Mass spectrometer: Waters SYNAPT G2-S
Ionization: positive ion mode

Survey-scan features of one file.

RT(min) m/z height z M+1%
9.76 119.042 2.6e2 - -
9.76 145.095 2.7e2 - -
9.77 192.153 3.7e2 - -
9.77 262.109 2.6e2 - -
9.77 217.098 4.0e2 - -
9.77 507.266 3.2e2 - -
9.77 295.193 2.9e2 - -
9.77 177.120 3.9e2 - -
9.79 161.089 3.3e2 - -
9.79 293.109 3.4e2 - -
9.79 365.282 3.1e2 - -
9.79 235.164 2.8e2 - -
9.80 309.203 3.5e2 - -
9.80 288.287 3.5e2 - -
9.80 297.127 2.7e2 - -
9.81 171.142 4.3e2 - -
9.81 353.184 2.5e2 - -
9.82 109.093 2.7e2 - -
9.82 213.106 2.4e2 - -
9.83 337.210 4.3e2 - -
9.83 251.122 2.7e2 - -
9.84 244.259 5.3e2 - -
9.84 293.106 4.0e2 - -
9.84 357.173 2.8e2 - -
9.85 105.062 3.0e2 - -
9.85 281.097 3.8e2 - -
9.86 344.299 4.0e2 - -
9.86 409.164 3.9e2 - -
9.86 236.196 2.7e2 - -
9.86 243.094 3.2e2 - -
9.86 213.106 2.3e2 - -
9.86 449.155 2.8e2 - -
9.86 701.215 2.5e2 - -
9.87 194.112 4.2e2 - -
9.87 197.123 2.9e2 - -
9.87 159.109 2.5e2 - -
9.87 218.150 3.9e2 - -
9.87 284.236 3.3e2 - -
9.87 431.265 2.6e2 - -
9.88 235.127 2.7e2 - -
9.88 189.085 2.6e2 - -
9.88 182.955 2.6e2 - -
9.88 124.080 4.4e2 - -
9.88 302.078 2.9e2 - -
9.88 317.048 3.7e2 - -
9.88 357.172 2.9e2 - -
9.88 251.160 2.8e2 - -
9.88 325.213 2.3e2 - -
9.89 237.141 2.9e2 - -
9.89 133.093 2.6e2 - -
9.89 235.165 2.4e2 - -
9.89 429.245 2.4e2 - -
9.90 343.174 4.1e2 - -
9.90 144.974 4.4e2 - -
9.90 209.110 3.0e2 - -
9.91 233.072 3.6e2 - -
9.91 281.170 2.4e2 - -
9.92 267.191 3.4e2 - -
9.93 200.233 5.1e2 - -
9.93 231.170 4.7e2 - -
9.93 161.125 2.3e2 - -
9.94 102.083 4.2e2 - -
9.94 122.956 4.1e2 - -
9.94 250.185 3.4e2 - -
9.94 221.186 3.2e2 - -
9.94 341.197 2.6e2 - -
9.95 250.173 4.7e2 - -
9.95 413.272 3.9e2 - -
9.95 189.158 3.9e2 - -
9.97 240.021 5.8e2 - -
9.97 195.133 3.6e2 - -
9.97 366.209 3.6e2 - -
9.98 277.138 3.8e2 - -
9.98 295.187 2.8e2 - -
9.98 242.280 2.6e2 - -
9.98 262.110 3.0e2 - -
9.99 200.140 3.1e2 - -
9.99 308.207 2.9e2 - -
9.99 105.062 2.7e2 - -
9.99 293.109 2.5e2 - -
10.00 673.297 3.0e2 - -
10.00 480.283 2.5e2 - -
10.00 287.199 2.3e2 - -
10.00 214.912 4.0e2 - -
10.00 357.171 3.7e2 - -
10.00 195.131 3.0e2 - -
10.00 135.073 2.7e2 - -
10.00 267.155 2.4e2 - -
10.01 192.154 4.3e2 - -
10.01 657.325 3.0e2 - -
10.01 265.175 2.5e2 - -
10.01 345.204 4.0e2 - -
10.02 193.153 3.1e2 - -
10.02 182.958 2.4e2 - -
10.02 351.258 4.1e2 - -
10.02 413.267 4.1e2 - -
10.02 236.164 3.5e2 - -
10.02 255.154 2.8e2 - -
10.03 156.035 3.2e2 - -
10.03 230.886 2.7e2 - -
10.03 361.178 2.5e2 - -
10.04 221.148 2.7e2 - -
10.04 241.880 2.4e2 - -
10.04 296.089 2.3e2 - -
10.04 180.075 2.6e2 - -
10.05 126.952 2.4e2 - -
10.05 341.195 2.7e2 - -
10.06 84.952 6.1e2 - -
10.07 218.151 2.7e2 - -
10.07 107.078 2.5e2 - -
10.07 297.165 2.4e2 - -
10.08 606.305 3.9e2 - -
10.08 183.107 3.1e2 - -
10.08 163.140 2.8e2 - -
10.08 629.238 2.3e2 - -
10.08 558.431 3.5e2 - -
10.08 291.155 3.5e2 - -
10.08 141.952 3.0e2 - -
10.08 507.271 2.8e2 - -
10.09 507.264 4.3e2 - -
10.09 339.346 3.9e2 - -
10.09 413.141 2.4e2 - -
10.10 305.287 2.9e2 - -
10.10 159.110 2.3e2 - -
10.12 351.254 4.2e2 - -
10.13 281.099 4.9e2 - -
10.13 491.290 2.8e2 - -
10.13 369.170 2.7e2 - -
10.13 146.973 2.3e2 - -
10.13 219.133 5.7e2 - -
10.13 236.162 4.3e2 - -
10.13 161.125 2.4e2 - -
10.14 193.152 3.0e2 - -
10.14 213.105 2.6e2 - -
10.14 119.041 2.5e2 - -
10.14 170.089 2.4e2 - -
10.14 269.097 5.5e2 - -
10.14 237.144 5.1e2 - -
10.14 460.274 3.4e2 - -
10.14 310.213 2.7e2 - -
10.14 474.255 2.5e2 - -
10.14 279.154 2.7e2 - -
10.14 237.141 2.7e2 - -
10.14 315.176 2.3e2 - -
10.15 118.057 3.4e2 - -
10.15 259.127 3.0e2 - -
10.16 229.137 3.4e2 - -
10.16 135.109 3.1e2 - -
10.16 173.089 2.6e2 - -
10.16 214.913 2.3e2 - -
10.17 193.155 2.9e2 - -
10.17 381.190 2.5e2 - -
10.17 219.172 2.3e2 - -
10.17 275.159 2.6e2 - -
10.18 235.164 4.1e2 - -
10.18 183.104 3.1e2 - -
10.18 131.078 2.4e2 - -
10.21 453.242 3.2e2 - -
10.21 343.209 2.6e2 - -
10.22 217.100 5.8e2 - -
10.22 250.061 4.4e2 - -
10.22 437.270 3.9e2 - -
10.22 312.324 2.6e2 - -
10.22 323.182 2.5e2 - -
10.23 257.113 5.8e2 - -
10.23 119.078 2.6e2 - -
10.23 440.216 3.3e2 - -
10.23 295.192 3.2e2 - -
10.23 396.175 3.1e2 - -
10.23 437.265 2.9e2 - -
10.23 91.047 2.4e2 - -
10.25 221.148 3.8e2 - -
10.25 271.186 3.1e2 - -
10.25 249.182 2.6e2 - -
10.25 284.234 3.3e2 - -
10.25 341.120 4.0e2 - -
10.26 213.141 3.5e2 - -
10.26 413.141 3.2e2 - -
10.26 99.505 2.9e2 - -
10.26 165.984 2.7e2 - -
10.26 183.107 3.3e2 - -
10.27 449.153 3.0e2 - -
10.27 339.158 2.9e2 - -
10.27 199.174 2.3e2 - -
10.28 197.123 2.8e2 - -
10.28 219.052 2.5e2 - -
10.28 287.158 2.4e2 - -
10.29 107.078 2.3e2 - -
10.29 175.141 2.4e2 - -
10.29 243.080 5.1e2 - -
10.29 365.204 5.1e2 - -
10.29 200.139 2.9e2 - -
10.29 295.190 2.4e2 - -
10.30 271.184 3.8e2 - -
10.30 267.192 3.0e2 - -
10.30 295.081 2.8e2 - -
10.30 309.203 2.3e2 - -
10.31 351.120 4.5e2 - -
10.31 321.314 3.0e2 - -
10.31 182.955 2.5e2 - -
10.31 257.132 2.9e2 - -
10.31 295.088 2.4e2 - -
10.32 179.057 4.2e2 - -
10.32 393.088 3.0e2 - -
10.32 367.096 4.4e2 - -
10.32 425.144 2.7e2 - -
10.32 297.169 2.3e2 - -
10.32 229.136 4.2e2 - -
10.32 325.211 4.2e2 - -
10.32 413.270 4.0e2 - -
10.32 93.025 3.5e2 - -
10.32 243.077 3.2e2 - -
10.32 271.260 2.8e2 - -
10.32 225.144 2.7e2 - -
10.32 171.113 2.6e2 - -
10.32 297.165 2.5e2 - -
10.32 174.121 2.4e2 - -
10.33 307.132 5.8e2 - -
10.33 137.035 3.3e2 - -
10.33 109.094 2.4e2 - -
10.33 65.031 2.8e2 - -
10.33 351.124 2.3e2 - -
10.34 273.091 4.0e2 - -
10.34 105.025 2.5e2 - -
10.34 191.100 2.4e2 - -
10.34 141.951 3.9e2 - -
10.34 295.085 3.9e2 - -
10.34 133.057 3.2e2 - -
10.34 381.180 3.1e2 - -
10.34 214.913 2.9e2 - -
10.34 229.100 2.9e2 - -
10.35 339.345 4.6e2 - -
10.35 284.291 3.1e2 - -
10.35 241.881 2.7e2 - -
10.35 295.194 2.6e2 - -
10.35 627.235 3.1e2 - -
10.35 145.094 2.3e2 - -
10.36 218.149 3.9e2 - -
10.36 463.107 3.1e2 - -
10.36 429.244 2.4e2 - -
10.36 254.036 3.4e2 - -
10.36 423.241 2.8e2 - -
10.36 161.089 4.5e2 - -
10.36 275.159 2.4e2 - -
10.37 173.073 5.6e2 - -
10.37 317.135 3.4e2 - -
10.37 223.071 3.3e2 - -
10.37 317.048 3.2e2 - -
10.37 440.212 3.0e2 - -
10.37 273.164 5.5e2 - -
10.37 255.153 4.4e2 - -
10.37 357.174 2.7e2 - -
10.38 785.296 4.6e2 - -
10.38 273.080 3.4e2 - -
10.38 230.242 2.5e2 - -
10.38 119.078 2.3e2 - -
10.38 192.153 4.1e2 - -
10.38 209.054 3.4e2 - -
10.38 302.076 3.3e2 - -
10.38 293.206 2.3e2 - -
10.38 197.054 2.3e2 - -
10.39 118.057 4.3e2 - -
10.39 293.106 3.9e2 - -
10.39 419.177 3.8e2 - -
10.39 102.946 2.3e2 - -
10.39 365.205 3.8e2 - -
10.39 231.170 2.6e2 - -
10.41 233.071 3.6e2 - -
10.41 331.002 3.0e2 - -
10.41 254.990 2.7e2 - -
10.41 764.369 2.7e2 - -
10.41 257.134 2.6e2 - -
10.42 376.261 5.7e2 - -
10.42 171.141 3.7e2 - -
10.42 514.372 2.3e2 - -
10.46 289.176 3.5e2 - -
10.46 689.449 3.3e2 - -
10.46 635.191 3.0e2 - -
10.46 237.180 2.5e2 - -
10.46 729.335 2.3e2 - -
10.47 461.201 4.2e2 - -
10.47 619.215 3.0e2 - -
10.47 351.992 3.0e2 - -
10.47 213.141 2.9e2 - -
10.47 135.073 2.6e2 - -
10.48 357.170 3.9e2 - -
10.48 182.186 3.0e2 - -
10.48 624.405 4.3e2 - -
10.48 158.090 2.7e2 - -
10.48 548.198 2.6e2 - -
10.49 295.084 3.8e2 - -
10.49 305.209 3.0e2 - -
10.49 570.856 2.3e2 2 90
10.49 331.209 2.3e2 - -
10.50 199.173 3.2e2 - -
10.50 170.091 2.6e2 - -
10.51 307.188 2.3e2 - -
10.51 303.152 4.4e2 - -
10.51 361.177 3.9e2 - -
10.51 317.050 2.5e2 - -
10.51 616.479 2.8e2 - -
10.51 213.107 2.4e2 - -
10.51 302.079 2.4e2 - -
10.51 224.086 2.4e2 - -
10.52 233.075 2.3e2 - -
10.52 603.330 2.5e2 - -
10.53 711.461 3.4e2 - -
10.53 236.161 2.9e2 - -
10.53 786.316 2.9e2 - -
10.53 219.169 2.8e2 - -
10.53 293.207 2.8e2 - -
10.53 269.171 2.7e2 - -
10.53 217.118 2.7e2 - -
10.53 215.884 2.5e2 - -
10.53 395.173 2.4e2 - -
10.53 667.926 5.8e2 2 70
10.53 245.072 3.3e2 - -
10.53 250.174 3.3e2 - -
10.53 321.314 2.8e2 - -
10.54 236.163 4.8e2 - -
10.54 689.948 3.9e2 - -
10.54 554.197 2.5e2 - -
10.54 196.054 2.3e2 - -
10.54 295.087 3.9e2 - -
10.54 513.833 3.6e2 - -
10.55 200.139 3.4e2 - -
10.55 647.892 3.3e2 2 47
10.56 614.887 5.0e2 - -
10.56 603.871 4.2e2 - -
10.56 352.253 3.5e2 - -
10.56 633.871 3.0e2 2 78
10.56 282.277 2.3e2 - -
10.56 689.445 5.2e2 - -
10.56 229.136 4.8e2 - -
10.56 149.089 2.7e2 - -
10.56 284.292 2.6e2 - -
10.57 570.864 3.6e2 1 52
10.57 646.428 3.9e2 - -
10.57 592.873 3.6e2 1 43
10.57 537.219 5.4e2 - -
10.57 755.229 4.9e2 1 39
10.57 233.072 3.8e2 - -
10.57 351.261 3.1e2 - -
10.57 258.088 2.9e2 - -
10.57 113.052 2.6e2 - -
10.57 351.121 2.5e2 - -
10.57 109.093 2.4e2 - -
10.57 291.193 2.3e2 - -
10.57 205.154 2.3e2 - -
10.57 245.074 2.3e2 - -
10.58 553.193 5.9e2 - -
10.58 615.393 3.3e2 - -
10.58 625.881 2.8e2 - -
10.58 414.275 2.5e2 - -
10.58 348.989 2.4e2 - -
10.58 271.262 2.4e2 - -
10.58 611.857 2.3e2 - -
10.58 636.901 2.3e2 2 99
10.59 602.391 5.6e2 - -
10.59 570.858 5.3e2 1 36
10.59 589.837 4.1e2 - -
10.59 217.098 4.0e2 - -
10.59 739.256 3.2e2 - -
10.59 604.368 3.0e2 - -
10.59 156.035 2.4e2 - -
10.59 221.147 2.3e2 - -
10.59 558.364 5.2e2 - -
10.59 311.181 4.4e2 - -
10.59 284.235 4.3e2 - -
10.59 314.078 2.6e2 - -
10.59 111.084 2.3e2 - -
10.60 133.056 3.1e2 - -
10.60 302.078 3.0e2 - -
10.60 365.080 3.0e2 - -
10.60 647.899 2.8e2 - -
10.60 95.078 2.5e2 - -
10.60 744.480 2.5e2 - -
10.60 339.344 5.3e2 - -
10.60 281.098 5.0e2 - -
10.60 559.837 3.9e2 - -
10.60 241.880 3.6e2 - -
10.60 216.118 3.3e2 - -
10.60 311.163 3.1e2 - -
10.60 265.175 2.7e2 - -
10.60 251.159 2.6e2 - -
10.60 295.186 2.5e2 - -
10.60 357.236 2.4e2 - -
10.60 381.179 2.3e2 - -
10.61 548.846 5.8e2 - -
10.61 571.364 3.5e2 - -
10.61 357.241 2.8e2 - -
10.61 859.404 2.4e2 - -
10.61 513.832 5.0e2 - -
10.61 350.060 4.8e2 - -
10.61 581.850 4.1e2 - -
10.61 502.253 4.0e2 - -
10.61 243.880 3.4e2 - -
10.61 537.826 2.9e2 - -
10.61 163.142 2.7e2 - -
10.61 411.145 2.6e2 - -
